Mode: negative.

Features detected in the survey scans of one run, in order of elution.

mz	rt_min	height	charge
698.166	4.81	2.9e1	-
605.062	4.82	2.6e1	-
460.132	4.82	1.8e1	-
225.116	4.83	3.7e1	-
174.879	4.83	8.1e0	-
665.167	4.84	3.0e1	-
345.119	4.84	2.9e1	-
650.191	4.85	5.1e1	-
262.867	4.85	9.1e0	-
102.953	4.85	2.6e1	-
178.977	4.85	1.1e1	-
193.053	4.87	5.7e1	-
803.232	4.87	1.4e1	-
155.111	4.88	3.0e1	-
195.072	4.89	2.6e1	-
193.056	4.90	5.9e1	-
463.948	4.90	4.2e1	-
485.997	4.90	2.6e1	-
1465.165	4.90	5.5e1	-
747.061	4.90	4.3e1	-
778.083	4.90	2.6e1	-
769.048	4.90	2.1e1	-
206.093	4.90	1.8e1	-
178.848	4.90	1.3e1	-
147.048	4.91	7.6e1	-
178.068	4.91	6.9e1	-
1041.185	4.91	6.8e1	-
748.057	4.91	6.1e1	1
807.304	4.91	5.2e1	-
437.005	4.91	5.1e1	-
780.062	4.91	4.8e1	-
446.128	4.91	3.9e1	-
742.073	4.91	3.3e1	-
617.064	4.91	3.3e1	-
763.059	4.91	2.9e1	-
492.106	4.91	2.6e1	-
135.048	4.91	2.6e1	-
115.922	4.91	2.2e1	-
693.142	4.91	2.0e1	-
785.055	4.91	1.2e1	-
100.937	4.91	1.2e1	-
239.061	4.92	7.2e1	-
163.043	4.92	7.1e1	-
764.052	4.92	5.6e1	-
1467.156	4.92	5.6e1	1
741.081	4.92	5.0e1	-
479.999	4.92	4.7e1	-
801.061	4.92	4.3e1	-
342.112	4.92	4.2e1	-
1094.138	4.92	3.5e1	-
351.021	4.92	3.5e1	-
832.999	4.92	3.4e1	-
1078.161	4.92	3.3e1	1
772.061	4.92	1.6e1	-
1131.096	4.92	1.4e1	-
1126.070	4.93	5.8e1	-
1127.059	4.93	4.4e1	-
207.033	4.93	4.4e1	-
712.136	4.93	3.7e1	-
226.076	4.93	3.1e1	-
203.075	4.93	3.0e1	-
699.110	4.93	2.9e1	-
579.133	4.93	2.5e1	-
135.021	4.93	2.4e1	-
485.002	4.94	7.5e1	-
768.042	4.94	4.8e1	-
723.123	4.94	3.4e1	-
433.117	4.94	2.4e1	-
735.560	4.94	1.4e1	-
733.759	4.94	1.3e1	-
455.048	4.95	6.3e1	-
467.168	4.95	3.0e1	-
225.074	4.96	6.2e1	-
351.162	4.96	2.5e1	-
509.930	4.96	1.5e1	-
183.017	4.97	1.5e1	-
538.934	4.97	1.0e1	-
445.113	4.98	5.1e1	-
137.012	4.98	4.7e1	-
1128.089	4.98	1.8e1	-
757.035	4.98	1.5e1	-
203.944	4.98	1.4e1	-
526.012	4.99	5.7e1	-
736.099	4.99	5.0e1	-
1126.053	4.99	4.9e1	-
392.997	4.99	4.7e1	-
463.943	4.99	4.5e1	-
134.023	4.99	4.2e1	-
349.007	4.99	3.8e1	-
231.935	4.99	3.7e1	-
187.943	4.99	3.3e1	-
465.943	4.99	2.7e1	-
766.045	4.99	1.9e1	-
848.019	4.99	9.1e0	-
143.956	5.00	4.4e1	-
737.080	5.00	4.2e1	-
1073.159	5.00	3.0e1	-
749.068	5.00	1.6e1	-
115.926	5.00	1.5e1	-
807.313	5.00	1.4e1	-
